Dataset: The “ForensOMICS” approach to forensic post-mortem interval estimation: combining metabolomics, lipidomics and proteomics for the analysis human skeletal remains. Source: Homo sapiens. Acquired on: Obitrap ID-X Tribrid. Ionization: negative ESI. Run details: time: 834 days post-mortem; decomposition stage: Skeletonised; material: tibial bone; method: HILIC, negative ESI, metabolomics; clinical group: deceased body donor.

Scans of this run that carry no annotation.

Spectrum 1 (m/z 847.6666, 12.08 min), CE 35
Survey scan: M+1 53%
Vs [>50%]	669.5661 801.6626
S [20-50%]	627.5177
M [5-20%]	120.9278 226.9711 232.8195 351.9656 463.8970

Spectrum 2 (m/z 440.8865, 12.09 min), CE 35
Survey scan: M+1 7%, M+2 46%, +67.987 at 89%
Vs [>50%]	174.9551 304.9122
S [20-50%]	146.9603
W [<5%]	78.9357 180.0968 187.2307 285.8455 322.6753 391.2361

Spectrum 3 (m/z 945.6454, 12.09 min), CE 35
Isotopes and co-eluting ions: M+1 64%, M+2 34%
Vs [>50%]	112.9849 648.4345 717.4189 910.6364
S [20-50%]	155.1938 188.8871 252.8032 259.9498 502.9248 889.0453

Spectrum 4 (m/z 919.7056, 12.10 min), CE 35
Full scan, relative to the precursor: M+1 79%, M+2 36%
Vs [>50%]	743.6052
S [20-50%]	742.6061 875.7010
M [5-20%]	741.6031
W [<5%]	252.7753 258.8899 299.2721 695.5341 901.3734

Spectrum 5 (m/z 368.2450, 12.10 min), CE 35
Vs [>50%]	296.0967 324.0915
S [20-50%]	156.0909 179.8616 224.0747 268.0649

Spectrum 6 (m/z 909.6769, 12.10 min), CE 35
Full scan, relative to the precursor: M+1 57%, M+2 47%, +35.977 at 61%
Vs [>50%]	122.9617 166.1552 236.0220 262.1180 264.0909 409.3356 433.9514 463.2362 494.4327 622.3845

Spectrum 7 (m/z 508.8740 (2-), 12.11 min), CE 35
Vs [>50%]	304.9123
S [20-50%]	174.9550
M [5-20%]	146.9605 173.4009 173.4101 372.8997
W [<5%]	161.6643 262.8706 460.1698 612.9145

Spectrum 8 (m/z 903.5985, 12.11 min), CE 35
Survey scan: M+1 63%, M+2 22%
Vs [>50%]	112.9848
S [20-50%]	108.0309 116.0834 177.1366 179.9739 245.8962 305.6913 421.9798 555.4451 559.0963

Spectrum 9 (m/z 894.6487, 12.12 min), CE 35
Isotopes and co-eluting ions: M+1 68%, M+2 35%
Vs [>50%]	107.0597 155.0809 190.1081 230.1235 271.7253 277.9552 294.1126 365.2798 375.0688
S [20-50%]	105.0754

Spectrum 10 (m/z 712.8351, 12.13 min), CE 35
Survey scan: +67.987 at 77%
Vs [>50%]	304.9143
S [20-50%]	174.9563 440.8892
M [5-20%]	362.6551 465.2435

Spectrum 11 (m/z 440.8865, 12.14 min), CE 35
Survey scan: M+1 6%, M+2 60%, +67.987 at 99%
Vs [>50%]	174.9550 304.9122
S [20-50%]	146.9602
M [5-20%]	217.1933 330.3961
W [<5%]	67.0338 138.1722

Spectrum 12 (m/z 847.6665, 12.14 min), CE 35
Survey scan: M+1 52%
Vs [>50%]	669.5659 801.6624
S [20-50%]	610.3065 627.5177
M [5-20%]	123.1563 376.1063 490.3712 546.1407 582.9440 830.1953

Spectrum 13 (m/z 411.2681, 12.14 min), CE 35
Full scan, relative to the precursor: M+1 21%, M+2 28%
Vs [>50%]	78.9182
S [20-50%]	67.0146 180.8498 318.7938 341.2043 386.7729

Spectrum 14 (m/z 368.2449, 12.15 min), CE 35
Vs [>50%]	224.0759 324.0916
S [20-50%]	76.0455 98.9796 121.1266 152.1833 154.8527 233.8576 296.0974

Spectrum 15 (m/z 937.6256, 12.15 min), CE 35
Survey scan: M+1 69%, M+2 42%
Vs [>50%]	892.6223
S [20-50%]	760.5271
M [5-20%]	144.9773 159.9621 172.0658 214.7989 260.0533 288.2206 803.8409 847.7225

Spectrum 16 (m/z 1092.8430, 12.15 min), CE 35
Vs [>50%]	114.9899 123.1008 126.8739 170.1150 220.9002 234.8028 248.9444

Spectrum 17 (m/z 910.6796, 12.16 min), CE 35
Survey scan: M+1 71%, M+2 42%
Vs [>50%]	123.1350 197.0502 242.9427 278.1266 302.6858 333.8790 413.9867 532.6273 738.5430

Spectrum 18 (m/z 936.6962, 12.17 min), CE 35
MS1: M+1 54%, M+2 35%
Vs [>50%]	123.1629 140.9588 389.8842 433.6801 472.9801 577.1467 660.9091 716.2017

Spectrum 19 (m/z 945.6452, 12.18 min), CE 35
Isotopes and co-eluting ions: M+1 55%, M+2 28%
Vs [>50%]	112.9848
S [20-50%]	139.0780 189.1673 295.0136 309.8071 408.2497 621.5087
M [5-20%]	112.0784

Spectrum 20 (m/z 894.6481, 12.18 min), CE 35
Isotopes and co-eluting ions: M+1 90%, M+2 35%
Vs [>50%]	244.8348 305.1553 312.2402 487.1229 541.0942
S [20-50%]	104.9124 110.8709

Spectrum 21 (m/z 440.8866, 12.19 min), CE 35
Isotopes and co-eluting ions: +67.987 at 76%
Vs [>50%]	174.9551 304.9123
S [20-50%]	146.9603
M [5-20%]	261.1242 305.7971
W [<5%]	212.1581 261.3185

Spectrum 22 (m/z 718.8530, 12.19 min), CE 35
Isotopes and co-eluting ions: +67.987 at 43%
Vs [>50%]	174.9563
S [20-50%]	242.9441 310.9305 378.9189 711.3275
M [5-20%]	88.0200 195.8530 489.6998 525.7022 532.1121

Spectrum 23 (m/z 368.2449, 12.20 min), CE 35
Vs [>50%]	324.0914
S [20-50%]	139.1811 212.9413 224.0764 263.1335 296.0957 312.2356 322.2529 336.9531

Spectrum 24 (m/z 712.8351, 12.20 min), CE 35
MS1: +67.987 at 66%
Vs [>50%]	174.9564 304.9141
S [20-50%]	372.9009 440.8889
M [5-20%]	103.9084 364.4264

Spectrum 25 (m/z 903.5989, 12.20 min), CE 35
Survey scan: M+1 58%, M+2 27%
Vs [>50%]	112.9847 210.1883 262.9107 426.8740 571.5533 726.3834
S [20-50%]	99.0923 100.9946 107.9141 125.1079

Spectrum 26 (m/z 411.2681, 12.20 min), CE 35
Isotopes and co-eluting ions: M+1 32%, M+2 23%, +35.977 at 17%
Vs [>50%]	78.9183
S [20-50%]	116.0681 186.9989 195.7741

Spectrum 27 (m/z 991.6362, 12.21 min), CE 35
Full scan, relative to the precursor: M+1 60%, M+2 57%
Vs [>50%]	100.9330 158.9745 237.1655 360.6576 491.2983 647.4477 791.8288 821.5824 945.7925 986.9814

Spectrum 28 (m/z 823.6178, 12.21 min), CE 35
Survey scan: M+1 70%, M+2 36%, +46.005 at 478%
Vs [>50%]	777.5349
S [20-50%]	202.2564 260.9207 323.0767 405.8529 428.0027 515.7001 579.5015
M [5-20%]	137.1823

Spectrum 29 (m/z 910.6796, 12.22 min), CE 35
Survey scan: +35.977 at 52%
Vs [>50%]	94.9833 100.9433 184.8791 241.7753 325.3636 522.8653 700.9211

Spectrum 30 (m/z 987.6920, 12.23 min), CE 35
Vs [>50%]	941.7795
M [5-20%]	819.5801
W [<5%]	242.8447 352.7153 475.7274 687.4853 844.5718 926.5363

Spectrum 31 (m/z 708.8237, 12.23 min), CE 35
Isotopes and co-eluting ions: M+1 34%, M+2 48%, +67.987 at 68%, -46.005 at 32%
Vs [>50%]	164.9277 174.9561
S [20-50%]	147.1493 163.0027 232.9147 300.9011 612.2289

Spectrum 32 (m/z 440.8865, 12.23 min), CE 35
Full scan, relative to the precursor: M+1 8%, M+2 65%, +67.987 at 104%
Vs [>50%]	174.9550 304.9123
S [20-50%]	146.9603
W [<5%]	78.9911 80.9649 82.0949 139.8734 199.1181 227.8468

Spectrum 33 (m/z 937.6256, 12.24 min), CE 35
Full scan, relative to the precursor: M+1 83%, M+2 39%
Vs [>50%]	892.6210
M [5-20%]	157.9090 191.9800 409.9776 536.8747 639.3553 663.2079 664.6243 752.9536 760.5244

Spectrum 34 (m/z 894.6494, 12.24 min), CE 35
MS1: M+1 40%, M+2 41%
Vs [>50%]	130.8488 256.1608 328.3349 357.9693 630.2433 656.3533 832.3889 869.3677
S [20-50%]	94.9194

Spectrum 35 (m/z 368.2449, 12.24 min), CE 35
Vs [>50%]	61.9203 94.0918 224.0763 296.0972 324.0913
S [20-50%]	104.0576 270.7044

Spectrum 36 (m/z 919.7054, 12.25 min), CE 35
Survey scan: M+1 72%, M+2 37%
Vs [>50%]	742.6060
S [20-50%]	874.7017
M [5-20%]	741.6039
W [<5%]	610.5094 628.5176 760.6139

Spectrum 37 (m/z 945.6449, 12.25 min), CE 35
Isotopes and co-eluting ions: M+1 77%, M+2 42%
Vs [>50%]	112.9848
S [20-50%]	118.9926 123.0963 156.8540 251.2031 299.7906 602.6785 607.2010 674.2575 765.0113

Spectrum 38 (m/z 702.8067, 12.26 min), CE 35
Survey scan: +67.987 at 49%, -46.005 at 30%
Vs [>50%]	174.9560 294.8846 304.9147
S [20-50%]	101.9345 123.0757 185.7937 372.1280 389.4249 430.8581 589.3528

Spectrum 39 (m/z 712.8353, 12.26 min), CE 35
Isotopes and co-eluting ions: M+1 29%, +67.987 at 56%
Vs [>50%]	174.9562 304.9146
S [20-50%]	440.8890
M [5-20%]	109.9655 132.1447 174.9479 369.8311 372.9013 374.2501 564.6456

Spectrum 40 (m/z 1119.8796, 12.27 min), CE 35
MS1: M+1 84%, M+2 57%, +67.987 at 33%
Vs [>50%]	941.7803
M [5-20%]	251.9662 252.2996 297.8596 390.3967 453.9794 634.7342 667.6860 872.4680 1055.8691

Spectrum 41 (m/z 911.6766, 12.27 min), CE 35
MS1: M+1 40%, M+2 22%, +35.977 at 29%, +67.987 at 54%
Vs [>50%]	183.1169 229.1852 613.2128 640.7725
S [20-50%]	95.9822

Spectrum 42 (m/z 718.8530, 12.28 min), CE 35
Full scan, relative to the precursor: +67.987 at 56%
Vs [>50%]	174.9562 242.9434
S [20-50%]	268.1297 269.9272 310.9312 344.9918 364.0532 541.9304

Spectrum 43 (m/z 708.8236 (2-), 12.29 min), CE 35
Vs [>50%]	173.4068
M [5-20%]	164.9259 174.9551 232.9133 242.9410 327.3931 368.8862 436.8723 487.4397 885.9015

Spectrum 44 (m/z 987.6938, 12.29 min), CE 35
Vs [>50%]	941.7799
M [5-20%]	819.5815
W [<5%]	112.9848 251.9631 255.0577 279.3449 369.8307 418.3194 523.2503 687.4832

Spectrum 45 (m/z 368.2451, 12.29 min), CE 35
Vs [>50%]	224.0763 296.0956 324.0917
S [20-50%]	179.0698

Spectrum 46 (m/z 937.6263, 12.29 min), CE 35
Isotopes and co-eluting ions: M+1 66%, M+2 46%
Vs [>50%]	892.6212
M [5-20%]	176.9171 199.2295 310.1063 318.8269 365.2136 379.3553 409.8257 773.8306 866.2963

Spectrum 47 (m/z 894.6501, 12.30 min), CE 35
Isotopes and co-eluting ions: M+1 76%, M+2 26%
Vs [>50%]	102.9525 106.0824 133.8396 143.1096 213.9164 244.8890 322.0827 330.0631 734.1298 835.2343

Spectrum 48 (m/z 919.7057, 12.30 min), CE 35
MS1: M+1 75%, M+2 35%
Vs [>50%]	742.6062
S [20-50%]	741.6046 874.7023
W [<5%]	610.5089 628.5195 760.6160

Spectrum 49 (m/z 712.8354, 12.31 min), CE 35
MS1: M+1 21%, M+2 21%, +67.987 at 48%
Vs [>50%]	174.9565 304.9146
S [20-50%]	123.0509 318.3875 372.9014 440.8893 640.3249
M [5-20%]	94.8738 265.2442 288.9654

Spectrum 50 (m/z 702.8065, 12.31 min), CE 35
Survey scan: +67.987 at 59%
Vs [>50%]	117.9561 164.9271 174.9561 262.2685 294.8835 304.9136 372.9010 385.1830 392.9442 459.8174

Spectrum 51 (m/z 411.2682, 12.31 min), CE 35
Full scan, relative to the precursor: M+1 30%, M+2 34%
Vs [>50%]	78.9182
S [20-50%]	85.0843 149.1580 172.1627

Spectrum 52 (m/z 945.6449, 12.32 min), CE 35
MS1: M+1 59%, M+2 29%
Vs [>50%]	112.9848
S [20-50%]	128.1131 161.1311 261.3214 409.0009 430.8958 461.5467 672.1393 778.5438 794.1672

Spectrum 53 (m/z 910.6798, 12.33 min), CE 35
Vs [>50%]	123.0890 123.0933 143.0868 143.9270 145.8567 181.0808 232.1440 353.7531

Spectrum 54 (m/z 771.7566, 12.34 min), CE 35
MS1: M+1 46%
Vs [>50%]	771.7555
S [20-50%]	227.2004 255.2313
M [5-20%]	114.1385 160.1732 195.0191 284.0121 407.3863 446.5367 659.4015

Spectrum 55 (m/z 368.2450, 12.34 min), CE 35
Vs [>50%]	224.0757 324.0914
S [20-50%]	63.9911 83.8873 121.1166 121.9901 241.1984 296.0979 309.7137

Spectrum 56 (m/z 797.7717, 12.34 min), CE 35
Vs [>50%]	797.7722
S [20-50%]	227.2000 255.2307 619.4058
M [5-20%]	295.9144 302.0068 390.6776 438.7265 760.3536 784.3341

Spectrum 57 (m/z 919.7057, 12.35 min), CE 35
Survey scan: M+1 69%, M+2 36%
Vs [>50%]	742.6055
S [20-50%]	874.7013
M [5-20%]	741.6031
W [<5%]	610.5118

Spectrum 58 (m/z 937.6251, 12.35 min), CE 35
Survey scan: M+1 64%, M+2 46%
Vs [>50%]	892.6216
M [5-20%]	112.0995 130.0095 135.0434 248.7797 447.0798 646.8210 713.0114
W [<5%]	118.8855 121.0161

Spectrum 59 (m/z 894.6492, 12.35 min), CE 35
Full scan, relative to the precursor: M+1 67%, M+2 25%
Vs [>50%]	153.1072 331.8802 360.6904 715.5892 833.1357
S [20-50%]	96.9995

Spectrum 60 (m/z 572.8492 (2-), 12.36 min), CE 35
Vs [>50%]	173.4075
S [20-50%]	164.9262 174.9550 232.9135 300.9001 368.8879
M [5-20%]	242.9421 401.5738 831.0126 903.0281
